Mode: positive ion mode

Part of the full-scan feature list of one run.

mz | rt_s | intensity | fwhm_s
255.942 | 276 | 1.2e4 | 2
287.173 | 276 | 7.3e3 | 3
367.137 | 277 | 5.9e3 | 3
301.075 | 277 | 5.8e3 | 8
730.475 | 278 | 4.9e3 | 3
250.177 | 278 | 1.1e4 | 7
272.933 | 278 | 8.4e3 | 15
700.461 | 279 | 1.9e4 | 2
542.367 | 279 | 1.1e4 | 2
786.601 | 279 | 3.7e3 | 3
236.999 | 281 | 3.8e3 | 3
271.184 | 282 | 1.1e4 | 3
223.063 | 283 | 3.5e3 | 3
292.153 | 284 | 2.2e4 | 3
112.978 | 284 | 1.3e4 | 129
219.896 | 285 | 3.6e3 | 8
236.999 | 285 | 4.6e3 | 12
156.041 | 285 | 7.7e3 | 372
359.289 | 287 | 4.0e3 | 3
206.189 | 287 | 3.5e3 | 3
218.151 | 288 | 4.9e3 | 38
239.966 | 288 | 8.6e3 | 39
355.263 | 290 | 8.2e3 | 3
633.253 | 290 | 1.2e4 | 3
634.251 | 290 | 3.9e3 | 3
353.157 | 290 | 3.9e3 | 3
309.132 | 291 | 9.5e3 | 3
272.936 | 291 | 8.4e3 | 2
255.157 | 292 | 4.4e3 | 3
126.989 | 293 | 4.9e3 | 44
282.907 | 293 | 3.6e3 | 15
255.945 | 293 | 1.3e4 | 15
350.142 | 294 | 4.0e3 | 3
171.137 | 294 | 3.9e3 | 2
301.283 | 295 | 6.6e3 | 3
255.942 | 296 | 1.2e4 | 3
237.002 | 297 | 3.9e3 | 3
256.954 | 298 | 3.7e3 | 17
385.304 | 299 | 5.6e3 | 3
282.903 | 299 | 3.6e3 | 2
